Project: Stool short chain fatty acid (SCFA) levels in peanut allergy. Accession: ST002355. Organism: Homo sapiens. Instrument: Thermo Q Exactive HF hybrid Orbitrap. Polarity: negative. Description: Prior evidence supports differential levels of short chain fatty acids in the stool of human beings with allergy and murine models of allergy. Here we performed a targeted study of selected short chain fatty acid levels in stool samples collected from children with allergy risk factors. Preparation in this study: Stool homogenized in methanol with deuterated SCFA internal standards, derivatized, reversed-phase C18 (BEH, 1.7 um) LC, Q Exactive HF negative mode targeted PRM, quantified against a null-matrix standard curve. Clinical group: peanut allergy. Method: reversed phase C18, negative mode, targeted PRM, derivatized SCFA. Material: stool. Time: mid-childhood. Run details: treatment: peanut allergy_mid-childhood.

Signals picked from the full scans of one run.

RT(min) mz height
6.95 298.0832 7.8e3
6.95 277.0666 7.3e3
6.96 306.9608 2.4e4
6.96 306.0493 2.0e4
6.96 244.9473 1.5e4
6.96 291.8833 1.3e4
6.96 453.1292 9.6e3
6.96 240.9104 9.3e3
6.96 157.0494 1.3e4
6.96 190.8875 1.1e4
6.96 204.9015 9.9e3
6.96 351.9007 9.6e3
6.96 235.8608 8.9e3
6.96 295.8813 8.6e3
6.96 168.9477 8.6e3
6.96 187.0603 8.1e3
6.96 273.1341 8.0e3
6.96 326.1873 7.4e3
6.96 180.9116 6.8e3
6.97 317.0614 2.1e4
6.97 160.9140 1.5e4
6.97 221.9022 1.1e4
6.97 444.8906 1.0e4
6.97 239.1224 7.6e3
6.97 162.8380 1.2e4
6.97 202.9601 8.5e3
6.97 284.8858 7.4e3
6.97 189.0759 6.9e3
6.98 174.9142 1.8e4
6.98 185.0058 1.1e4
6.98 192.0657 1.0e4
6.98 233.9463 9.5e3
6.98 400.9089 9.4e3
6.98 175.0601 7.6e3
6.98 387.1481 7.3e3
6.98 242.8753 6.7e3
6.98 151.0388 7.8e3
6.99 297.0951 8.0e3
6.99 168.9474 7.7e3
6.99 166.0134 7.4e3
6.99 212.8861 7.0e3
6.99 259.0133 6.3e3
6.99 215.9258 1.4e4
6.99 247.8897 6.9e3
6.99 312.8847 6.9e3
7.00 335.1497 8.5e3
7.00 384.0810 1.3e4
7.00 187.8726 1.2e4
7.00 330.1460 8.9e3
7.00 352.0702 8.7e3
7.00 166.9422 8.0e3
7.00 197.9222 7.7e3
7.01 213.0550 1.1e4
7.01 379.0893 9.6e3
7.01 256.8946 1.1e4
7.01 187.0134 7.7e3
7.01 241.0688 6.6e3
7.01 249.9183 6.6e3
7.02 327.9735 8.6e3
7.02 269.0850 8.1e3
7.02 160.8916 7.1e3
7.02 369.8606 6.6e3
7.02 247.8897 7.3e3
7.02 314.8734 6.9e3
7.02 255.8216 1.3e4
7.02 183.9136 8.1e3
7.02 313.8802 7.5e3
7.03 282.9494 8.0e3
7.03 234.1575 6.2e3
7.03 183.0265 9.3e3
7.03 299.1132 6.4e3
7.03 268.9204 6.3e3
7.04 335.0994 1.3e4
7.04 160.8409 1.2e4
7.04 385.1324 6.7e3
7.05 215.0091 2.9e4
7.05 207.9179 9.9e3
7.05 360.8575 9.3e3
7.05 174.9151 8.7e3
7.05 315.8634 7.7e3
7.05 175.0601 7.3e3
7.05 444.8906 7.2e3
7.05 365.0672 6.8e3
7.05 241.1077 6.6e3
7.05 155.8729 6.4e3
7.05 309.0411 1.6e4
7.05 208.9308 1.3e4
7.05 321.9034 1.3e4
7.05 160.9141 1.3e4
7.05 181.0155 1.1e4
7.05 261.8920 1.1e4
7.05 182.8957 7.5e3
7.05 272.8895 7.1e3
7.06 154.9950 8.8e3
7.06 324.9422 7.7e3
7.06 315.1447 6.9e3
7.06 173.0445 6.5e3
7.06 237.8971 8.4e3
7.06 180.9301 8.3e3
7.06 235.9900 8.2e3
7.06 252.0620 7.2e3
7.06 168.9478 6.8e3
7.06 215.0666 6.5e3
7.06 424.9112 6.3e3
7.07 174.9962 1.8e4
7.07 201.0760 9.2e3
7.07 196.9210 7.3e3
7.07 251.0896 7.0e3
7.07 295.8814 6.6e3
7.07 369.9053 8.9e3
7.07 279.9543 6.9e3
7.08 265.9102 6.3e3
7.08 309.8792 1.7e4
7.08 230.1109 9.7e3
7.08 181.9309 7.6e3
7.08 253.9546 1.2e4
7.08 234.1575 7.0e3
7.08 273.1341 6.5e3
7.08 373.9047 6.4e3
7.09 210.9492 8.1e3
7.09 350.9233 7.9e3
7.09 244.9597 7.1e3
7.09 287.0441 1.8e4
7.09 267.8865 8.3e3
7.09 163.9403 6.4e3
7.10 240.9242 8.2e3
7.10 223.0277 8.2e3
7.10 389.8913 9.7e3
7.10 241.0384 9.2e3
7.10 238.8894 7.8e3
7.10 186.1126 7.8e3
7.10 225.1126 7.7e3
7.10 219.8448 6.7e3
7.11 420.8408 1.1e4
7.11 319.8888 8.4e3
7.11 244.8970 9.8e3
7.12 151.0389 7.0e3
7.12 312.8753 6.5e3
7.12 311.9433 6.4e3
7.13 323.9001 6.6e3
7.14 242.8741 9.2e3
7.14 177.9046 7.4e3
7.14 209.0940 2.9e4
7.15 255.1234 9.9e3
7.15 204.9658 6.8e3
7.15 243.0869 6.5e3
7.15 362.1468 2.2e4
7.15 443.8650 1.6e4
7.15 247.8897 7.8e3
7.16 160.9143 1.4e4
7.16 274.9599 6.5e3
7.16 266.9942 7.0e3
7.17 209.8330 2.1e4
7.17 169.8326 8.1e3
7.17 234.1575 7.7e3
7.17 264.9281 6.5e3
7.18 444.8907 7.1e3
7.18 259.0133 6.3e3
7.19 180.0405 1.8e4
7.19 170.8322 8.4e3
7.19 373.1687 7.0e3
7.19 174.9136 1.7e4
7.19 219.8619 8.1e3
7.20 409.0762 1.9e4
7.20 387.0944 6.5e3
7.20 215.0666 6.5e3
7.20 196.9210 6.4e3
7.20 285.1340 6.4e3
7.20 342.0920 2.4e4
7.20 377.0656 1.4e4
7.20 292.9086 1.3e4
7.20 411.8544 7.5e3
7.21 244.9597 6.8e3
7.21 385.0490 6.6e3
7.21 181.0166 6.3e3
7.21 213.1125 6.2e3
7.22 237.9555 6.8e3
7.22 186.1126 6.7e3
7.23 378.2143 1.2e4
7.24 317.0887 7.7e3
7.24 345.8638 6.2e3
7.24 160.9141 1.4e4
7.24 437.8481 8.2e3
7.24 426.8478 6.6e3
7.24 403.8781 8.2e3
7.24 310.0678 6.3e3
7.25 294.9846 1.2e4
7.25 174.9959 1.7e4
7.25 296.1439 1.5e4
7.25 411.1093 8.3e3
7.25 369.1374 6.3e3
7.26 160.9142 1.2e4
7.26 293.1253 1.1e4
7.27 344.1614 6.6e3
7.27 190.8874 6.8e3
7.28 345.1703 6.5e3
7.28 432.8648 6.4e3
7.28 155.8730 6.8e3
7.28 259.9090 6.7e3
7.28 241.1077 6.3e3
7.29 214.1441 1.5e4
7.29 242.8744 8.8e3
7.29 321.0774 8.2e3
7.29 331.1387 7.7e3
7.29 183.9136 7.2e3
7.29 452.8715 6.5e3
7.29 376.1624 1.0e4
7.29 283.0643 6.8e3
7.29 182.0640 1.5e4
7.29 162.0185 9.4e3
7.30 249.0740 2.4e4
7.30 310.1566 1.3e4
7.30 297.1341 9.4e3
7.30 392.8695 9.0e3
7.30 176.8163 7.4e3
7.30 373.9046 7.1e3
7.30 364.9662 2.4e4
7.30 302.0391 2.0e4
7.30 344.1251 1.1e4
7.30 364.0550 1.0e4
7.30 159.9807 8.0e3
7.30 380.0708 7.8e3
7.30 189.0759 6.4e3
7.30 215.0666 6.2e3
7.31 179.0452 1.4e4
7.31 478.9877 9.9e3
7.31 193.0497 6.7e3
7.31 362.9685 3.3e4
7.31 267.0755 1.7e4
7.31 312.8847 7.0e3
7.32 397.1298 1.6e4
7.32 390.9429 9.4e3
7.32 189.8697 6.5e3
7.32 180.9116 6.4e3
7.33 160.9138 1.1e4
7.33 246.0280 9.7e3
7.33 177.9046 7.3e3
7.33 385.0491 6.3e3
7.34 323.0395 2.8e4
7.34 235.8610 8.1e3
7.34 199.0016 7.1e3
7.34 298.0175 1.9e4
7.34 420.2138 1.8e4
7.34 203.1472 8.2e3
7.34 153.8674 6.6e3
7.35 483.2092 8.3e3
7.35 197.9223 6.3e3
7.35 160.9142 1.4e4
7.35 462.8788 6.5e3
7.35 180.9287 1.0e4
7.35 311.0956 9.5e3
7.35 219.9494 8.5e3
7.35 352.9117 6.8e3
7.35 237.8971 6.3e3
7.36 215.0666 6.6e3
7.36 313.8802 6.5e3
7.36 219.8619 6.4e3
7.37 300.0989 9.0e3
7.37 311.0446 7.5e3
7.37 373.1687 6.2e3
7.37 176.8831 6.6e3
7.37 241.1077 6.5e3
7.38 295.8814 6.4e3
7.38 364.1316 1.9e4
7.38 168.9479 7.4e3
7.38 395.0323 6.6e3
7.38 186.1126 6.5e3
7.39 285.1163 9.3e3
7.39 234.1575 6.5e3
7.39 324.9422 6.3e3
7.39 233.0675 1.6e4
7.39 279.0732 7.3e3
7.39 200.9397 6.4e3
7.40 222.9055 1.0e4
7.40 393.0348 8.4e3
7.41 345.9013 9.6e3
7.41 238.8894 7.0e3
7.42 340.0216 1.5e4
7.42 356.1208 1.2e4
7.42 369.1374 7.5e3
7.42 160.9141 1.1e4
7.42 388.8908 1.2e4
7.42 237.9555 7.7e3
7.42 209.9183 7.6e3
7.42 411.8542 7.2e3
7.42 243.0869 6.6e3
7.42 318.9518 6.4e3
7.43 318.8746 1.0e4
7.43 236.1035 6.5e3
7.43 410.1466 9.1e3
7.43 175.0601 6.7e3
7.44 174.0010 9.0e3
7.44 283.0643 7.6e3
7.44 189.8698 6.6e3
7.45 174.9961 1.7e4
7.45 307.8900 1.2e4
7.45 343.8666 1.5e4
7.45 245.1390 1.1e4
7.45 309.8697 8.8e3
7.45 190.8875 7.0e3
7.45 266.9942 6.8e3
7.45 350.9233 6.4e3
7.46 178.0248 2.3e4
7.46 389.1791 1.1e4
7.46 328.1161 1.1e4
7.46 325.0972 3.1e4
7.46 388.0930 1.3e4
7.46 227.9661 1.3e4
7.46 167.8356 1.0e4
7.46 237.8970 8.0e3
7.46 166.0134 7.9e3
7.46 197.0810 7.0e3
7.46 219.8619 6.5e3
7.47 265.8506 2.0e4
7.47 365.1601 1.3e4
7.47 168.8352 6.4e3
7.48 160.9142 1.2e4
7.48 169.8326 9.6e3
7.48 207.9753 7.0e3
7.48 351.1307 6.5e3
7.48 387.1481 8.6e3
7.48 177.9046 7.4e3
7.49 164.0455 6.7e3
7.49 430.9279 7.1e3
7.49 160.9344 6.6e3
7.50 283.1006 1.6e4
7.50 160.9140 1.1e4
7.50 171.9400 7.1e3
7.51 376.1622 9.8e3
7.51 285.1341 6.9e3
7.51 236.1035 6.8e3
7.52 238.8894 6.8e3
7.52 354.0705 6.7e3
7.52 349.0786 1.4e4
7.52 322.8864 1.3e4
7.52 180.9293 9.5e3
7.52 322.0597 7.0e3
7.52 198.9218 6.4e3
7.53 385.1325 7.1e3
7.53 207.9179 6.6e3
7.53 411.1457 6.4e3
7.53 154.9950 9.0e3
7.53 235.8610 6.9e3
7.54 189.8698 7.2e3
7.54 373.9047 6.5e3
7.55 215.0091 2.7e4
7.55 162.0185 9.7e3
7.55 203.1473 1.8e4
7.55 160.9143 1.4e4
7.55 301.9179 1.3e4
7.55 242.8742 9.0e3
7.55 481.0990 8.0e3
7.55 209.9182 7.1e3
7.55 197.8071 6.7e3
7.55 166.9422 6.6e3
7.55 282.9494 6.3e3
7.55 196.0242 1.4e4
7.55 267.8476 1.3e4
7.55 170.8698 7.0e3
7.55 179.0340 6.5e3
7.56 267.8865 6.7e3
7.57 208.0356 1.2e4
7.57 227.0531 6.8e3
7.58 259.1184 2.2e4
7.58 396.1308 9.2e3
7.58 376.1673 7.6e3
7.58 175.0601 6.5e3
7.58 203.0554 6.5e3
7.58 283.1184 6.3e3
7.59 385.8795 1.0e4
7.59 254.9052 8.3e3
7.59 263.8890 7.2e3
7.59 197.9222 6.6e3
7.59 269.0968 1.2e4
7.59 244.9597 7.5e3
7.59 433.8362 7.4e3
7.59 287.9053 6.8e3
7.59 398.8861 6.7e3
7.59 209.0789 6.4e3
7.60 384.8933 6.5e3
7.61 355.1582 6.4e3
7.62 426.8479 6.7e3
7.62 415.1372 6.6e3
7.62 337.1209 1.1e4
7.62 365.0401 7.0e3
7.63 328.1302 7.6e3
7.63 247.8897 7.3e3
7.63 196.9210 6.7e3
7.64 289.0926 1.7e4
7.64 265.9102 7.7e3
7.65 187.0134 6.6e3
7.65 213.0373 6.3e3
7.66 164.0455 6.9e3
7.66 174.9140 1.6e4
7.66 257.8187 1.4e4
7.67 160.9141 1.1e4
7.67 366.8745 8.9e3
7.67 317.0614 6.5e3
7.67 197.0810 6.5e3
7.67 168.0292 1.1e4
